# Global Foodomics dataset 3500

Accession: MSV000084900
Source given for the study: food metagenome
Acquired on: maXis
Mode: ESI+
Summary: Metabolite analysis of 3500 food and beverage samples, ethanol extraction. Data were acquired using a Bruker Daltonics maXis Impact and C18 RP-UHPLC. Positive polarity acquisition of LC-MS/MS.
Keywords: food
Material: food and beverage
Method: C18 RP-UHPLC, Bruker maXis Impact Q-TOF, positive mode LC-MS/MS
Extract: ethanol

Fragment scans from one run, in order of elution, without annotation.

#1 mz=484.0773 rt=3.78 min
185.042 275
303.050 999
304.052 250
324.023 337
325.031 270
340.997 69
359.009 96
377.018 614
378.021 83
395.028 914
396.033 170
397.051 40
403.045 55
419.029 155

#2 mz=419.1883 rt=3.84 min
135.115 85
153.126 154
259.094 56
287.053 52
419.189 999

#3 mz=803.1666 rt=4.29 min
153.019 299
154.023 25
269.044 81
295.024 999
296.027 190
403.049 31
421.053 21
431.049 25
449.052 214
450.053 70
467.063 53
641.115 39
645.122 24

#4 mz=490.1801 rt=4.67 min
109.032 43
127.039 69
151.038 137
242.129 999
243.134 191
331.082 90

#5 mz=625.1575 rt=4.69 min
393.972 22
455.988 21
475.992 23
477.989 39
540.006 106
558.016 40
622.029 999
623.032 192

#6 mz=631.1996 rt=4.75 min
93.070 164
121.100 226
149.094 114
181.047 54
303.048 999
304.052 204
311.151 47
329.168 60

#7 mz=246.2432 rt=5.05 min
88.075 106
106.086 102
202.214 54
228.231 228
244.212 50
246.241 999

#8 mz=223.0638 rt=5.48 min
93.060 459
119.058 612
133.075 999
144.082 560
159.093 566
194.084 576
209.106 882
210.109 831

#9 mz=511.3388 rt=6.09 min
467.348 92
511.340 999

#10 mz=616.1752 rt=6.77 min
289.939 206
393.968 143
475.993 143
477.982 142
540.003 580
557.167 251
558.017 292
558.171 196
614.183 123
616.175 999

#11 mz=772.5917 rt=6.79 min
184.033 20
184.073 999
185.075 38
195.000 38
629.546 107
630.558 48
772.583 136

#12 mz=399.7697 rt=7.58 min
86.097 83
125.000 115
163.017 251
184.073 126
313.204 144
314.209 71
321.205 77
331.216 437
332.222 73
339.220 999
340.224 367
341.230 77
349.223 74
357.235 411

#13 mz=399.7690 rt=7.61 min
86.098 112
124.999 72
163.017 202
184.076 152
198.971 56
216.974 59
313.198 81
321.211 114
331.216 266
332.215 93
339.222 999
340.224 292
357.233 466
358.237 109

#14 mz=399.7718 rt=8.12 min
86.097 111
125.001 87
163.014 187
180.959 72
184.071 74
321.210 82
331.216 299
332.218 127
337.206 85
339.172 53
339.221 999
340.224 215
357.230 546
358.236 78

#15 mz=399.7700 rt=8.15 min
86.097 116
125.000 80
163.018 139
184.075 99
216.979 58
313.203 104
314.213 77
321.211 182
331.217 252
332.216 65
339.222 999
340.226 157
349.228 75
357.231 396

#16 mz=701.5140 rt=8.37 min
95.087 115
109.102 67
167.144 60
183.044 88
184.075 105
263.236 76
313.273 165
575.504 999
576.509 572
577.508 90
601.520 150
602.527 70
603.532 300
604.540 157

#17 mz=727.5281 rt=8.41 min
109.103 73
148.997 110
183.039 85
184.073 514
339.291 146
551.508 70
552.503 107
591.533 205
598.495 74
599.500 174
601.519 999
602.524 529
603.529 200
724.493 106

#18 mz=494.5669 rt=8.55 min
133.090 40
494.568 999

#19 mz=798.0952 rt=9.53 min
125.000 34
146.982 111
184.073 999
185.075 41
504.342 69
505.339 25
603.537 35
625.516 69
626.524 46
655.564 46
749.511 95
750.525 30
786.602 57
787.601 35

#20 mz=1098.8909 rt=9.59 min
184.075 25
496.358 999
497.362 269
498.362 68
603.531 23
1098.885 467

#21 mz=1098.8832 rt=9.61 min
184.073 28
437.282 27
496.358 999
497.362 326
498.364 84
603.529 31
1098.886 484

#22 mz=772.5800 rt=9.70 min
184.073 999
185.077 44
186.081 26
195.002 104
339.283 24
341.306 64
342.312 23
603.535 58
627.537 23
628.534 27
629.551 382
630.554 179
631.561 41
772.587 90

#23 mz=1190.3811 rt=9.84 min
146.982 55
184.074 999
185.079 73
603.538 30
625.518 77
626.527 47
749.513 153
750.520 63
786.603 534
787.609 250
788.604 60
808.582 651
809.586 310
810.592 103

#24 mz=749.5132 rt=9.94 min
148.997 530
184.072 305
339.289 134
447.290 157
575.502 133
577.518 999
578.523 345
579.526 208
601.516 212
605.535 146
623.503 386
624.507 280
627.536 300
749.510 643

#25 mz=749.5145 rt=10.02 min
148.998 835
184.074 220
469.268 145
575.501 160
577.520 858
578.523 293
579.534 202
601.521 331
605.550 133
623.500 668
624.504 382
627.534 214
746.847 150
749.509 999

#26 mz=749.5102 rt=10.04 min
148.997 761
184.073 408
575.503 162
577.518 999
578.523 479
579.533 181
601.518 355
602.518 148
605.543 201
623.501 915
624.507 355
627.532 259
746.844 137
749.509 947

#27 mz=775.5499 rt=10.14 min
148.997 92
175.131 106
184.073 999
185.078 97
195.003 157
389.245 92
447.294 124
505.339 94
563.375 70
601.525 80
603.533 229
604.544 105
621.410 77
631.558 75

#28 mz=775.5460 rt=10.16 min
117.091 148
175.134 84
184.073 999
195.004 105
389.256 115
447.291 123
563.381 83
589.515 77
601.521 127
603.536 206
604.534 75
649.519 125
679.462 118
773.587 94

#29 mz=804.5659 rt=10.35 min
86.098 69
117.091 58
146.982 953
164.992 99
175.135 62
184.074 151
465.236 70
505.335 60
603.537 435
604.542 156
625.518 980
626.521 279
749.510 999
750.512 285

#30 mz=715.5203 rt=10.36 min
109.102 85
148.997 85
327.289 70
337.273 103
571.469 95
575.508 280
576.505 127
577.519 374
578.522 73
589.519 999
590.520 481
591.533 75
593.452 94
712.432 143

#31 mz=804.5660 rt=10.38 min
146.981 999
164.993 105
184.073 240
389.250 51
447.293 74
465.238 72
563.376 70
603.534 388
604.538 134
625.517 896
626.520 236
737.511 67
749.511 982
750.513 313

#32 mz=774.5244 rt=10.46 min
87.044 169
148.996 141
184.074 999
185.074 100
195.004 383
417.245 186
475.281 146
589.519 287
590.520 166
601.515 207
603.537 313
604.537 135
649.413 96
649.520 151

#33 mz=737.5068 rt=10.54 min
95.087 61
148.997 923
184.073 966
467.254 130
577.529 59
589.513 335
590.521 198
611.499 607
612.509 233
615.536 242
734.568 63
735.454 158
735.572 71
737.513 999

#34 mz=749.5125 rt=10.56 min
148.998 978
184.073 444
575.504 135
577.517 328
578.522 159
601.521 326
602.525 192
605.542 107
623.500 821
624.506 371
625.514 107
627.536 287
746.848 134
749.508 999

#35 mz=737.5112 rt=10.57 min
148.998 999
184.074 661
467.254 95
589.519 212
590.526 197
599.502 73
611.501 517
612.509 294
613.503 70
615.541 241
616.550 71
734.569 74
735.443 112
737.510 957

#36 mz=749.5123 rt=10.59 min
148.997 999
184.073 551
467.257 131
575.499 176
577.521 394
578.523 175
601.514 223
602.523 186
623.502 782
624.505 325
627.533 197
746.846 139
747.497 132
749.509 990

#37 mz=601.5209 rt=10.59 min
81.069 42
95.084 60
109.101 83
121.103 62
135.116 49
137.132 44
263.235 54
265.249 39
341.309 82
557.498 40
599.513 49
601.527 999

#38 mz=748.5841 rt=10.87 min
148.997 999
265.254 113
313.276 120
469.269 145
577.520 635
578.522 260
601.520 110
603.535 414
604.539 285
605.549 345
606.555 161
623.500 236
625.517 438
626.523 120

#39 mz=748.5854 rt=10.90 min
148.997 999
184.074 107
265.253 106
339.291 115
469.274 112
577.519 778
578.526 374
603.536 470
604.539 261
605.548 487
606.555 250
623.501 229
625.516 472
626.520 128

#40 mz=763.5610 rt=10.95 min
183.041 59
184.073 516
185.076 38
239.237 45
265.252 50
313.274 48
339.286 35
575.504 78
576.506 38
577.519 999
578.523 361
579.527 84
760.588 53
761.584 23

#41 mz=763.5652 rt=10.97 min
183.043 54
184.073 465
185.078 46
239.237 38
265.253 43
313.274 44
339.289 24
575.503 80
576.505 36
577.519 999
578.522 367
579.525 70
760.584 51
761.584 34

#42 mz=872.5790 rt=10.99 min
166.098 78
200.124 40
475.290 41
523.448 39
533.333 49
577.519 55
593.281 52
597.487 186
598.494 42
823.539 40
849.591 34
869.554 57
870.588 38
872.576 999

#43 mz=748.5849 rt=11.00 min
148.997 999
265.254 146
313.274 129
469.271 129
577.518 833
578.524 382
579.529 112
603.534 490
604.535 262
605.551 916
606.555 266
623.503 268
625.516 494
626.521 183

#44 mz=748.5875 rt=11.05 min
148.998 999
183.041 134
265.253 155
469.269 131
577.520 637
578.521 281
603.537 340
604.540 199
605.550 662
606.554 278
621.487 117
623.498 160
625.516 475
626.516 118

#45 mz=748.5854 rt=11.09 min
148.998 999
183.042 100
313.275 113
469.266 142
577.521 716
578.522 290
603.535 427
604.539 164
605.549 688
606.555 310
621.482 215
623.498 184
625.519 359
626.522 133

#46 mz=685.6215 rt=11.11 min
105.071 161
384.327 534
385.329 122
386.342 999
387.345 245
401.351 211
402.360 71
403.367 213
404.369 63
513.256 98
569.320 72
625.382 69
667.615 209
668.614 112

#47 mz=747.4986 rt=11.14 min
148.997 999
265.251 162
339.289 136
575.506 138
577.520 857
578.523 325
603.536 542
604.540 227
605.550 842
606.555 243
621.486 310
623.501 174
625.517 404
747.492 619

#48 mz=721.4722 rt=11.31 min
148.997 999
167.008 92
183.040 55
263.236 54
443.254 49
469.268 96
575.505 72
577.520 575
578.521 134
595.470 99
597.486 84
599.502 803
600.506 199
721.478 142

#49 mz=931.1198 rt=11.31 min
87.046 30
99.081 22
417.234 31
475.287 27
533.330 39
591.372 37
649.417 29
707.460 26
765.495 23
823.541 23
928.147 21
928.634 22
929.160 25
931.118 999

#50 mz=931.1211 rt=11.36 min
87.048 24
533.329 25
591.378 25
649.403 24
707.449 31
708.475 22
824.550 25
928.639 37
929.150 25
931.115 999

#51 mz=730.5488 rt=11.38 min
121.102 50
135.117 53
148.998 122
183.041 97
247.241 43
265.252 130
339.290 171
579.527 40
601.517 221
602.519 92
603.535 999
604.538 414
605.542 102
727.516 88

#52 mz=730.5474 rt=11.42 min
109.101 33
121.101 38
135.117 46
148.998 106
183.042 87
247.245 59
265.254 117
339.290 153
601.516 247
602.525 75
603.535 999
604.539 348
605.544 115
727.514 106

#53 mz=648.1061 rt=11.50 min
252.271 120
264.269 999
265.272 134
282.278 210
438.291 48
632.634 104
648.106 403

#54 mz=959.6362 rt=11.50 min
87.043 33
117.092 23
157.127 26
417.253 23
475.288 27
533.324 21
591.372 29
592.378 23
765.505 42
766.494 28
881.581 21
957.166 38
957.665 41
959.638 999

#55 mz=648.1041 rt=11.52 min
252.262 111
264.270 999
265.272 139
282.282 188
283.279 52
292.303 35
632.636 93
648.104 572

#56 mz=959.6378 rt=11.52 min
87.046 25
117.093 24
157.124 35
229.141 25
475.297 22
591.374 25
649.416 43
707.451 26
765.499 43
823.550 21
824.534 27
939.623 21
957.148 31
959.639 999

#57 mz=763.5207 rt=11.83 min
59.064 22
60.048 24
101.071 999
102.076 25
183.042 23
184.074 227
313.278 22
574.495 27
575.505 38
577.520 287
578.525 110
579.523 32
760.447 25
761.447 41

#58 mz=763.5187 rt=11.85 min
98.079 25
101.071 999
102.073 58
183.041 23
184.075 254
185.078 32
239.236 25
313.273 22
575.498 25
577.521 344
578.522 105
579.523 22
760.445 27
761.436 47

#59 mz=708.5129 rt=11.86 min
439.201 92
495.266 554
496.272 266
551.327 773
552.330 282
553.354 55
579.525 311
607.289 54
607.392 999
608.394 381
609.404 77
663.458 810
664.457 311
665.461 130

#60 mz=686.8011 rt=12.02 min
670.777 152
686.801 999
